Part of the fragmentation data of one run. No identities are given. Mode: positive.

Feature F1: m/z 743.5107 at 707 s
mz_array = np.array([91.0388, 97.0286, 133.0964, 135.1160, 184.0743, 185.0792, 231.1787, 307.2192, 309.2409, 469.2794, 471.2947, 491.2644, 492.2663, 493.2340, 493.2795, 494.2828, 531.4034, 571.4847])
intensity_array = np.array([44, 61, 72, 47, 439, 57, 44, 105, 70, 70, 66, 999, 196, 70, 597, 100, 66, 47])

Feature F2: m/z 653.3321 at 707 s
mz_array = np.array([224.0993, 365.1122, 465.2330, 480.2539, 480.4792, 481.4813, 503.2546, 535.2713, 561.2431, 579.2592, 580.2636, 581.2680, 593.2762, 594.2846, 595.2770, 621.2639, 622.2701, 650.5048])
intensity_array = np.array([72, 95, 166, 195, 148, 83, 94, 260, 74, 999, 275, 78, 156, 220, 82, 184, 72, 74])

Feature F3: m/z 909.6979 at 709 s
mz_array = np.array([283.0174, 305.9786])
intensity_array = np.array([971, 999])

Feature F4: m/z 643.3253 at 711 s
mz_array = np.array([107.0869, 175.1459, 213.1629, 507.2070, 517.3875, 528.2148, 540.2473, 641.4264])
intensity_array = np.array([497, 362, 393, 353, 999, 432, 506, 336])

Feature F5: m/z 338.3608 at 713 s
mz_array = np.array([93.0680, 95.0853, 97.0639, 97.1009, 100.0747, 107.0856, 109.1007, 111.0781, 114.0918, 121.1004, 125.0961, 128.1063, 135.1166, 139.1118, 149.1311, 282.2791, 303.3045, 321.3163])
intensity_array = np.array([380, 601, 241, 599, 688, 485, 526, 538, 568, 677, 356, 358, 999, 599, 602, 442, 516, 352])

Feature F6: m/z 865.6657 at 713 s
mz_array = np.array([175.9816, 191.0692, 642.3723, 862.1704, 863.1717])
intensity_array = np.array([559, 657, 538, 691, 999])

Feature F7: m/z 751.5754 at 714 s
mz_array = np.array([119.0846, 133.1004, 147.1147, 161.1354, 171.1163, 175.1461, 231.2172, 241.1950, 242.1973, 259.2077, 260.2097, 313.2708, 314.2768, 333.2443, 385.2359, 589.4827, 625.4445, 626.4401])
intensity_array = np.array([109, 108, 159, 100, 129, 107, 157, 302, 189, 999, 193, 846, 96, 306, 96, 89, 201, 90])

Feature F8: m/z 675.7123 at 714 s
mz_array = np.array([97.1007, 109.1005, 111.1166, 114.0909, 135.1167, 142.1222, 149.1330, 163.1485, 184.1713, 212.2011, 240.2320, 268.2644, 303.3053, 304.3070, 321.3159, 322.3190, 338.3427, 339.3467])
intensity_array = np.array([44, 44, 49, 42, 60, 45, 61, 43, 46, 43, 46, 44, 195, 53, 329, 70, 999, 261])

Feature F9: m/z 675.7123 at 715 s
mz_array = np.array([97.1012, 109.1003, 111.1164, 114.0917, 135.1169, 142.1222, 149.1327, 156.1378, 163.1484, 184.1698, 198.1858, 226.2165, 303.3049, 304.3080, 321.3156, 322.3197, 338.3421, 339.3457])
intensity_array = np.array([56, 47, 64, 58, 84, 45, 73, 47, 57, 44, 47, 49, 225, 49, 333, 69, 999, 235])

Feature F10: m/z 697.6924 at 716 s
mz_array = np.array([149.1335, 260.2390, 360.3252, 361.3291])
intensity_array = np.array([31, 47, 999, 316])

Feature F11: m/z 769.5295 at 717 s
mz_array = np.array([121.1023, 184.0737, 243.0837, 307.2290, 335.2613, 469.2852, 491.2625, 492.2655, 493.2711, 519.2944, 520.2976, 521.3043])
intensity_array = np.array([43, 90, 30, 60, 44, 38, 999, 256, 60, 400, 142, 34])

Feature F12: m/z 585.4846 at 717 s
mz_array = np.array([107.0846, 119.0855, 121.1009, 133.0996, 135.1163, 145.1007, 147.1171, 159.1165, 161.1321, 173.1317, 187.1476, 215.1807, 233.1914, 261.2243, 307.2283, 335.2573, 493.4067, 567.4432])
intensity_array = np.array([516, 564, 557, 748, 604, 568, 600, 730, 599, 570, 488, 727, 482, 711, 999, 704, 477, 787])

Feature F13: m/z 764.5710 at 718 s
mz_array = np.array([121.1019, 133.1016, 147.1160, 159.1192, 173.1301, 184.0735, 185.0760, 186.0794, 215.1821, 233.1886, 261.2242, 307.2274, 308.2287, 335.2595, 336.2632, 491.2584, 567.4439, 568.4588])
intensity_array = np.array([55, 40, 73, 53, 49, 999, 126, 46, 62, 67, 72, 292, 69, 295, 45, 70, 75, 37])

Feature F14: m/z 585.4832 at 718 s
mz_array = np.array([109.1009, 119.0849, 121.1008, 133.1011, 135.1166, 145.1012, 147.1165, 149.1324, 159.1169, 161.1330, 173.1325, 187.1475, 215.1801, 261.2219, 307.2288, 335.2594, 493.4041, 567.4409])
intensity_array = np.array([650, 584, 759, 918, 961, 579, 970, 641, 958, 753, 843, 591, 773, 737, 927, 999, 617, 920])

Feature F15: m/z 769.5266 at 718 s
mz_array = np.array([184.0725, 243.0832, 307.2267, 335.2610, 469.2808, 491.2618, 492.2653, 493.2659, 519.2933, 520.2971])
intensity_array = np.array([35, 37, 87, 50, 42, 999, 247, 57, 450, 136])

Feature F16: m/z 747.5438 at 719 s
mz_array = np.array([107.0855, 121.1016, 133.1004, 135.1175, 145.1025, 147.1165, 149.1332, 173.1331, 184.0743, 215.1803, 233.1913, 259.2050, 261.2226, 307.2272, 308.2295, 335.2586, 336.2626, 585.4512])
intensity_array = np.array([99, 170, 151, 119, 159, 135, 96, 114, 101, 174, 129, 96, 230, 999, 186, 577, 120, 209])

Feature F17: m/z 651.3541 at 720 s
mz_array = np.array([459.2139, 473.2406, 549.2888, 550.2872, 559.2702, 560.2750, 561.2758, 577.2822, 587.2637, 588.2687, 591.2955, 619.2914, 620.2924, 621.2946])
intensity_array = np.array([54, 48, 60, 31, 999, 399, 64, 73, 213, 90, 48, 558, 223, 51])

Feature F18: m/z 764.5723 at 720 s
mz_array = np.array([121.1002, 135.1192, 159.1170, 184.0735, 185.0764, 186.0781, 215.1806, 261.2223, 307.2280, 308.2292, 335.2583, 336.2647, 491.2630, 567.4402, 761.5911])
intensity_array = np.array([40, 42, 30, 999, 160, 31, 58, 37, 257, 51, 203, 42, 34, 49, 33])

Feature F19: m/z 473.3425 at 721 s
mz_array = np.array([171.1185, 173.0346, 249.0687, 305.1304, 306.1332, 314.1581, 361.1951, 362.2006, 365.2834, 417.2634, 471.3450])
intensity_array = np.array([50, 51, 460, 744, 169, 49, 999, 196, 51, 123, 65])

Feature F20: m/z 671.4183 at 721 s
mz_array = np.array([286.0277, 288.0192, 308.2968, 309.3003, 318.0521, 319.0504, 320.0479, 333.2072, 335.2268, 346.0873, 364.0962, 366.0941, 527.2059, 669.4728, 671.4139])
intensity_array = np.array([237, 52, 999, 204, 182, 53, 57, 55, 36, 73, 87, 47, 45, 209, 69])

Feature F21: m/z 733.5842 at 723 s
mz_array = np.array([133.1023, 134.9806, 155.0124, 158.0854, 161.1294, 184.0725, 185.0757, 199.1521, 215.1834, 229.1606, 229.1950, 277.2205, 321.2618, 339.2705, 414.2982, 415.3056, 619.4725, 623.4370])
intensity_array = np.array([92, 91, 98, 113, 150, 983, 143, 86, 153, 175, 106, 106, 169, 412, 999, 293, 92, 105])

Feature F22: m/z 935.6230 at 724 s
mz_array = np.array([151.1471, 261.2260, 262.2341, 491.2715, 495.2836, 657.3518, 658.3450, 681.3450, 769.3848, 769.4929, 770.4903, 771.5004, 773.5270])
intensity_array = np.array([51, 57, 61, 97, 62, 219, 104, 144, 65, 999, 445, 78, 91])

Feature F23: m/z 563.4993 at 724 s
mz_array = np.array([93.0680, 107.0836, 109.0959, 121.0991, 131.0858, 133.1024, 135.1149, 145.1016, 147.1180, 149.0968, 149.1316, 159.1160, 215.1784, 233.1916, 307.2302, 308.2264, 313.2723, 314.2745])
intensity_array = np.array([125, 163, 104, 149, 155, 96, 215, 121, 143, 93, 238, 144, 433, 411, 408, 97, 999, 100])

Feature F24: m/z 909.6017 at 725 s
mz_array = np.array([233.1882, 308.2345, 313.2678, 314.2810, 335.2581, 347.0868, 491.2545, 653.3127, 654.3158, 655.3219, 656.3310, 659.3619, 660.3559, 747.4990, 748.5060, 769.4799, 770.4896, 771.5027])
intensity_array = np.array([88, 88, 105, 91, 135, 152, 151, 999, 562, 93, 80, 499, 145, 219, 114, 776, 451, 120])

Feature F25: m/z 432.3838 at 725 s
mz_array = np.array([135.0811, 151.0761, 152.0836, 163.1128, 164.0828, 165.0899, 173.0979, 189.0925, 191.1071, 192.1110])
intensity_array = np.array([51, 344, 111, 45, 282, 47, 44, 115, 999, 107])

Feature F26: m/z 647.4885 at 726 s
mz_array = np.array([137.0589, 181.1017, 277.1830, 313.2787, 335.1819, 336.1861, 361.2869, 391.2078, 392.2138, 519.3928, 644.2834, 645.4683])
intensity_array = np.array([52, 31, 43, 90, 999, 199, 38, 612, 72, 49, 33, 51])

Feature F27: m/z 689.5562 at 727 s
mz_array = np.array([162.9174, 204.0824, 221.1144, 313.2748, 687.4464])
intensity_array = np.array([934, 999, 966, 912, 945])

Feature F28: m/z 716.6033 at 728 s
mz_array = np.array([109.1002, 245.2291, 256.2685, 262.2516, 263.2489, 280.2650, 281.2649, 291.1925, 298.2727, 316.2882, 505.3865, 518.4841, 519.4924, 536.5019, 537.5002, 538.4606, 554.5192, 589.4782])
intensity_array = np.array([154, 134, 187, 431, 97, 325, 100, 112, 310, 238, 137, 154, 138, 999, 230, 107, 137, 97])

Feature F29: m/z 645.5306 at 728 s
mz_array = np.array([81.0739, 105.0693, 145.1004, 151.0769, 189.1245, 207.1382, 299.2417, 313.2689, 335.1849, 336.1858, 391.2034, 517.3915, 519.4009, 520.4012, 643.3241, 643.4315, 643.4806])
intensity_array = np.array([225, 337, 204, 227, 311, 322, 207, 301, 999, 397, 500, 322, 361, 246, 288, 259, 423])

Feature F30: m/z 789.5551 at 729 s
mz_array = np.array([149.1375, 184.0725, 185.0740, 193.1269, 231.1504, 284.8094, 331.2636, 357.2727, 383.3387, 439.2342, 486.2612, 497.3119, 498.3155, 533.2776, 621.3196, 786.5991, 787.6180])
intensity_array = np.array([34, 999, 85, 36, 32, 40, 39, 33, 36, 33, 32, 107, 67, 56, 61, 33, 33])

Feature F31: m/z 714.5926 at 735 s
mz_array = np.array([195.0042, 233.2271, 245.2278, 250.2527, 251.2571, 262.2527, 263.2570, 264.2601, 272.2593, 275.2046, 280.2668, 516.4774, 517.4863, 518.4948, 534.4835, 697.5312])
intensity_array = np.array([30, 34, 35, 147, 39, 999, 256, 48, 78, 39, 130, 95, 73, 58, 93, 32])

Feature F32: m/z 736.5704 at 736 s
mz_array = np.array([97.0600, 117.0910, 123.1207, 183.0391, 184.0731, 257.1892, 263.1970, 305.2520, 320.2498, 342.2545, 422.3601, 427.2235, 482.3082, 554.5157, 619.4757, 623.4321, 624.4508, 627.4592])
intensity_array = np.array([41, 43, 50, 50, 999, 48, 42, 55, 56, 62, 44, 51, 91, 53, 60, 57, 42, 254])

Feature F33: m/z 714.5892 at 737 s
mz_array = np.array([233.2283, 245.2252, 250.2526, 262.2533, 263.2556, 272.2591, 280.2642, 281.2669, 504.4771, 516.4783, 517.4791, 518.4935, 534.4871, 535.4886, 696.5382])
intensity_array = np.array([42, 33, 121, 999, 187, 48, 140, 34, 31, 128, 55, 42, 86, 36, 33])

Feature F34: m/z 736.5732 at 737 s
mz_array = np.array([184.0739, 185.0713, 299.2563, 300.2878, 320.2574, 482.3044, 554.5143, 556.4591, 623.4316, 627.4580])
intensity_array = np.array([999, 68, 67, 85, 154, 147, 71, 63, 71, 382])

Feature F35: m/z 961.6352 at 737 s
mz_array = np.array([347.1070, 519.2823, 521.3228, 681.3383, 682.3564, 683.3598, 684.3102, 684.3575, 734.5186, 736.5209, 737.5373, 799.5343, 800.5312, 959.5894])
intensity_array = np.array([139, 84, 93, 542, 147, 999, 85, 289, 115, 375, 236, 338, 147, 93])

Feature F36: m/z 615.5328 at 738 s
mz_array = np.array([109.0999, 135.1147, 145.0993, 147.1179, 149.1289, 159.1184, 187.1468, 189.1617, 219.2082, 259.2015, 261.2195, 263.2371, 335.2544, 337.2731, 338.2783, 523.4493, 597.4865, 598.4951])
intensity_array = np.array([303, 220, 225, 310, 410, 274, 250, 234, 267, 297, 999, 330, 556, 626, 296, 285, 507, 293])

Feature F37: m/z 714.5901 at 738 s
mz_array = np.array([233.2263, 245.2266, 250.2532, 262.2531, 263.2562, 272.2590, 280.2637, 504.4775, 516.4760, 517.4794, 518.4901, 534.4866, 535.4907])
intensity_array = np.array([48, 41, 112, 999, 198, 54, 118, 38, 147, 56, 46, 100, 33])

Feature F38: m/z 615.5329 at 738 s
mz_array = np.array([95.0853, 107.0861, 109.1016, 121.1017, 133.1024, 135.1145, 147.1166, 149.1320, 159.1173, 161.1321, 163.1472, 187.1497, 261.2209, 335.2587, 337.2725, 523.4528, 541.4624, 597.4871])
intensity_array = np.array([311, 301, 257, 453, 438, 286, 487, 330, 426, 449, 253, 255, 648, 840, 999, 350, 341, 595])

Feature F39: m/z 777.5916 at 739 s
mz_array = np.array([107.0859, 133.1025, 145.1010, 147.1155, 159.1188, 175.1483, 187.1480, 261.2211, 263.2366, 303.2296, 335.2614, 336.2591, 337.2747, 338.2770, 407.2793, 597.4988, 615.5012, 667.4536])
intensity_array = np.array([153, 107, 133, 99, 113, 103, 127, 268, 167, 110, 999, 160, 879, 154, 138, 135, 319, 110])

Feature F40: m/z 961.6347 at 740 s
mz_array = np.array([337.2728, 338.2814, 681.3417, 682.3463, 683.3607, 684.3665, 685.3688, 799.5412, 800.5444])
intensity_array = np.array([85, 88, 999, 309, 969, 175, 79, 172, 97])

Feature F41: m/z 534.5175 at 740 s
mz_array = np.array([94.0630, 96.0718, 119.0692, 119.0844, 121.1011, 133.0689, 233.2202, 250.2527, 262.2545, 263.2578, 280.2629, 281.2609, 282.2804, 284.2587])
intensity_array = np.array([34, 35, 48, 41, 68, 33, 38, 254, 999, 153, 149, 34, 87, 34])

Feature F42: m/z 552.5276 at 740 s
mz_array = np.array([109.1012, 119.0844, 121.1004, 135.1149, 145.0980, 159.1156, 175.1506, 183.1121, 185.1318, 201.1644, 209.1351, 211.1461, 233.2217, 250.2538, 262.2527, 263.2557, 280.2646, 550.6271])
intensity_array = np.array([95, 224, 88, 135, 170, 231, 143, 79, 82, 156, 140, 91, 130, 162, 999, 203, 134, 141])

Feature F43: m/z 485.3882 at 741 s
mz_array = np.array([115.0762, 175.9910, 200.2033, 228.2344, 283.2615, 284.2791])
intensity_array = np.array([191, 203, 236, 999, 608, 196])

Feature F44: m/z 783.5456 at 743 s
mz_array = np.array([146.9821, 161.1377, 184.0738, 185.0736, 210.2164, 247.1991, 313.2733, 480.2672, 486.2563, 505.2770, 506.2754, 519.2963, 520.2909, 577.5112, 599.5024, 600.5076, 723.4963, 780.4839])
intensity_array = np.array([199, 56, 999, 63, 46, 48, 57, 48, 57, 216, 150, 220, 48, 54, 123, 58, 88, 51])

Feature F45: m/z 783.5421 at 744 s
mz_array = np.array([97.0299, 146.9814, 164.9839, 184.0725, 185.0774, 210.2249, 243.0852, 266.2856, 452.2404, 486.2659, 497.3204, 505.2780, 506.2774, 507.2992, 519.2924, 520.2965, 599.5011, 723.4877])
intensity_array = np.array([41, 135, 35, 999, 46, 49, 44, 39, 48, 36, 35, 433, 113, 42, 352, 105, 72, 72])

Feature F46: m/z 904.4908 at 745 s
mz_array = np.array([185.0468, 736.4534, 736.5324, 737.5345, 738.5359, 742.5728])
intensity_array = np.array([45, 89, 999, 590, 157, 48])

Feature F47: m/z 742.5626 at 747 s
mz_array = np.array([184.0733, 223.1027, 262.2540, 263.2575, 264.2608, 280.2683, 354.1933, 355.1993, 414.2118, 416.2092, 516.4833, 534.4896, 608.4235, 627.4535, 628.4747, 738.5336, 739.5460, 740.5450])
intensity_array = np.array([221, 144, 999, 242, 125, 132, 140, 157, 338, 123, 206, 189, 138, 200, 157, 198, 431, 117])

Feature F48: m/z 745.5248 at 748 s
mz_array = np.array([121.0997, 135.1141, 148.9947, 184.0740, 262.2563, 272.2552, 280.2697, 414.2169, 415.2194, 469.2641, 491.2625, 492.2687, 495.2922, 496.2965, 517.4780, 550.5173, 551.5214, 621.4783])
intensity_array = np.array([101, 168, 207, 653, 636, 110, 119, 154, 101, 106, 999, 295, 447, 114, 146, 253, 241, 111])

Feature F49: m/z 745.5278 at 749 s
mz_array = np.array([135.1174, 148.9969, 184.0745, 185.0422, 203.0531, 233.1875, 237.2213, 243.0878, 307.2261, 311.2602, 469.2798, 491.2625, 492.2694, 493.2674, 495.2951, 496.2929, 550.5129, 621.4824])
intensity_array = np.array([36, 52, 150, 41, 42, 37, 38, 57, 66, 77, 44, 999, 225, 56, 577, 133, 60, 46])

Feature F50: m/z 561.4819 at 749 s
mz_array = np.array([107.0842, 109.1015, 121.1006, 133.0993, 135.1149, 149.1334, 173.1315, 215.1790, 233.1901, 247.1290, 303.1583, 307.2273, 308.2309, 311.2574, 313.2735, 469.4075, 543.4417, 559.3958])
intensity_array = np.array([122, 139, 169, 179, 169, 157, 225, 248, 192, 323, 286, 330, 118, 320, 131, 117, 189, 999])

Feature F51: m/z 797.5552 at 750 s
mz_array = np.array([159.1127, 184.0730, 308.2905, 342.2795, 517.2914, 519.3005, 538.5261, 539.5237, 736.5211, 795.4985])
intensity_array = np.array([95, 661, 111, 124, 134, 297, 322, 185, 117, 999])

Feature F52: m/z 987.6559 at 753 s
mz_array = np.array([127.0367, 409.2690, 681.3498, 709.3645, 745.5200, 825.5521])
intensity_array = np.array([188, 188, 999, 540, 200, 235])

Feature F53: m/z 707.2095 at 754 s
mz_array = np.array([134.9815, 223.0675, 225.0538, 261.2268, 285.0077, 299.0649, 300.0637, 301.0636, 355.0730, 357.0690, 358.0711, 360.0263, 361.0235, 372.1059, 593.4468, 594.4572, 595.4722, 596.4853])
intensity_array = np.array([416, 479, 441, 313, 403, 555, 519, 491, 412, 999, 334, 493, 476, 299, 508, 331, 806, 311])

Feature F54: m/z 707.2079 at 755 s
mz_array = np.array([223.0638, 224.0647, 225.0454, 285.0111, 286.0135, 287.0096, 299.0627, 300.0614, 301.0625, 355.0716, 356.0731, 357.0701, 358.0700, 359.0298, 360.0311, 361.0276, 373.0966, 431.0892])
intensity_array = np.array([623, 261, 263, 331, 250, 349, 534, 287, 388, 616, 470, 999, 287, 374, 392, 471, 246, 271])

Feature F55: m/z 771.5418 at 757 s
mz_array = np.array([123.1194, 145.0459, 184.0706, 194.9999, 277.1791, 277.2184, 309.2410, 310.2477, 313.2748, 335.2582, 493.2758, 494.2855, 495.2814, 519.2908, 520.2922, 590.4852, 613.4502, 769.4810])
intensity_array = np.array([47, 57, 219, 61, 126, 96, 128, 62, 216, 139, 999, 179, 67, 665, 144, 55, 60, 195])

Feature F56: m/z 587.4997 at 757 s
mz_array = np.array([107.0849, 109.1011, 121.1002, 133.1011, 135.1168, 149.1331, 161.1334, 175.1483, 243.2104, 247.2064, 259.2119, 261.2220, 263.2391, 309.2445, 335.2561, 337.2733, 558.0089, 569.4601])
intensity_array = np.array([395, 353, 458, 458, 365, 352, 520, 462, 415, 319, 444, 479, 328, 999, 736, 452, 643, 478])

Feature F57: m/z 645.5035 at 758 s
mz_array = np.array([112.0513, 137.0592, 138.0616, 185.1335, 203.1752, 221.1887, 231.1777, 249.1875, 250.1987, 277.1784, 295.1903, 313.2743, 333.2034, 334.2090, 389.2328, 390.2479, 559.4041, 643.4758])
intensity_array = np.array([148, 442, 172, 171, 188, 157, 253, 170, 143, 733, 285, 180, 999, 237, 406, 145, 163, 145])

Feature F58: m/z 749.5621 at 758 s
mz_array = np.array([135.1163, 147.1150, 148.9973, 149.1315, 161.1331, 163.1478, 261.2254, 262.2241, 309.2434, 310.2419, 335.2556, 336.2632, 337.2742, 343.2288, 369.2367, 569.4525, 587.4664, 621.4885])
intensity_array = np.array([99, 169, 238, 171, 137, 88, 124, 100, 999, 313, 610, 115, 92, 111, 94, 115, 89, 103])

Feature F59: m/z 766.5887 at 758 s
mz_array = np.array([99.0823, 147.1211, 184.0753, 215.1797, 217.1961, 235.2092, 261.2218, 309.2437, 310.2425, 313.2785, 335.2598, 336.2582, 493.2796, 519.3026, 569.4545, 570.4504, 589.4761, 651.4493])
intensity_array = np.array([136, 120, 538, 184, 156, 127, 149, 999, 185, 134, 939, 219, 163, 168, 299, 133, 125, 123])

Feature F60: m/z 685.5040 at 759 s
mz_array = np.array([100.1110, 147.1123, 169.0269, 223.0653, 252.2625, 264.2719, 277.1898, 285.0066, 299.0568, 311.2628, 337.2751, 349.2021, 350.2026, 355.0736, 405.2289, 406.2289, 571.4728, 572.4785])
intensity_array = np.array([79, 66, 102, 69, 89, 194, 128, 66, 112, 96, 176, 999, 104, 66, 548, 220, 284, 79])

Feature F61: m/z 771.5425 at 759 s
mz_array = np.array([184.0727, 185.0418, 203.0527, 243.0874, 309.2436, 335.2592, 471.2932, 491.2615, 493.2780, 494.2829, 495.2829, 519.2941, 520.2944, 521.3008])
intensity_array = np.array([40, 34, 34, 36, 115, 46, 49, 52, 999, 243, 38, 482, 118, 40])

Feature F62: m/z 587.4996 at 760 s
mz_array = np.array([95.0853, 107.0858, 109.1007, 121.1020, 133.1012, 135.1168, 147.1178, 149.1330, 159.1162, 161.1336, 173.1325, 175.1487, 261.2215, 309.2427, 335.2587, 495.4244, 569.4561, 570.4608])
intensity_array = np.array([395, 390, 413, 680, 374, 740, 466, 564, 357, 465, 470, 466, 818, 999, 605, 515, 682, 369])

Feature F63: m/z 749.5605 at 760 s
mz_array = np.array([95.0863, 121.0997, 123.1162, 133.1003, 135.1170, 149.1315, 173.1319, 215.1783, 217.1961, 261.2226, 307.2312, 309.2441, 310.2447, 335.2599, 336.2609, 337.2721, 587.4711, 588.4722])
intensity_array = np.array([113, 132, 128, 95, 133, 113, 82, 83, 159, 227, 100, 999, 190, 547, 81, 97, 176, 89])

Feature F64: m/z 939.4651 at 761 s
mz_array = np.array([491.2654, 493.2805, 521.3234, 771.5018, 772.4197, 772.5057, 773.5049])
intensity_array = np.array([120, 41, 44, 999, 37, 379, 148])

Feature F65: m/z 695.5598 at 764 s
mz_array = np.array([131.0830, 148.9965, 149.1308, 155.0099, 157.1040, 161.1241, 192.9041, 235.1680, 262.2524, 326.2996, 395.2423, 552.5323, 554.5386, 573.4799, 597.4813, 693.5372])
intensity_array = np.array([228, 299, 373, 333, 401, 242, 236, 342, 370, 225, 333, 999, 279, 413, 308, 308])

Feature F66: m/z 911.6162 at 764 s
mz_array = np.array([148.9925, 208.0982, 263.2055, 283.0153, 305.9761, 325.2665, 655.3398, 659.3732, 771.5139])
intensity_array = np.array([600, 622, 570, 992, 755, 570, 600, 688, 999])

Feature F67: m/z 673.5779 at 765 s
mz_array = np.array([125.0950, 145.1014, 149.1337, 199.1473, 213.1655, 215.1799, 227.1431, 245.1552, 259.1711, 309.2581, 310.2640, 319.2393, 337.2536, 338.2605, 355.2627, 356.2663, 357.2708, 373.2780])
intensity_array = np.array([42, 73, 69, 65, 50, 135, 131, 202, 57, 578, 117, 99, 357, 81, 999, 226, 110, 89])

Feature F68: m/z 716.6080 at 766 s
mz_array = np.array([109.0998, 135.1187, 148.9976, 247.2440, 262.2530, 263.2509, 264.2702, 272.2571, 282.2776, 283.2843, 291.1958, 518.4850, 536.5002, 537.5045, 538.5194, 548.5430, 554.5125, 555.5114])
intensity_array = np.array([41, 79, 48, 54, 186, 37, 170, 149, 292, 97, 40, 62, 999, 365, 57, 42, 123, 96])

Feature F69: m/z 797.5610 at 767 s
mz_array = np.array([184.0755, 243.0854, 261.2224, 335.2614, 497.3095, 519.2939, 520.2972, 521.2952])
intensity_array = np.array([57, 33, 32, 78, 34, 999, 269, 69])

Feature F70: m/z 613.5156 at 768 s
mz_array = np.array([121.1018, 133.0991, 135.1175, 147.1161, 149.1308, 159.1176, 161.1314, 173.1318, 187.1491, 259.2066, 261.2216, 333.2461, 335.2595, 336.2609, 337.2742, 521.4348, 539.4462, 595.4738])
intensity_array = np.array([270, 363, 376, 275, 349, 365, 327, 364, 278, 555, 749, 324, 999, 287, 593, 361, 262, 545])

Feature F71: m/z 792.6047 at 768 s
mz_array = np.array([121.1036, 147.1140, 149.1344, 159.1162, 161.1347, 173.1327, 184.0739, 187.1478, 259.2084, 261.2197, 333.2464, 335.2577, 336.2603, 337.2730, 519.2922, 595.4722, 596.4776, 613.4807])
intensity_array = np.array([59, 37, 52, 53, 50, 36, 69, 37, 49, 138, 36, 999, 218, 83, 264, 83, 45, 52])

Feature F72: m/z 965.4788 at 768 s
mz_array = np.array([519.2977, 520.2966, 797.5169, 798.4588, 798.5222, 799.5114])
intensity_array = np.array([185, 52, 999, 78, 708, 190])

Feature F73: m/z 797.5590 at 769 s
mz_array = np.array([335.2592, 497.3139, 519.2936, 520.2972, 521.2983])
intensity_array = np.array([73, 45, 999, 285, 55])

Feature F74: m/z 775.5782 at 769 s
mz_array = np.array([95.0849, 121.1015, 133.0984, 147.1184, 149.1325, 159.1175, 161.1319, 173.1336, 259.2059, 261.2211, 301.2162, 335.2585, 336.2628, 337.2697, 369.2437, 387.2556, 613.4834, 614.4861])
intensity_array = np.array([64, 71, 78, 61, 91, 88, 59, 70, 98, 227, 67, 999, 170, 87, 70, 76, 176, 60])

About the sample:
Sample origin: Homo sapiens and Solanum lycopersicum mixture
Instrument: maXis
Preparation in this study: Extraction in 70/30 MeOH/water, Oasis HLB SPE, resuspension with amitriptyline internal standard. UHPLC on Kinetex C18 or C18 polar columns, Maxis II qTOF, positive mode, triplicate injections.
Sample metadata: serum percent: 0; material: mixture of human serum (NIST SRM 1950), human fecal extracts and tomato seedling extract; extract: 70/30 methanol/water, SPE Oasis HLB
Data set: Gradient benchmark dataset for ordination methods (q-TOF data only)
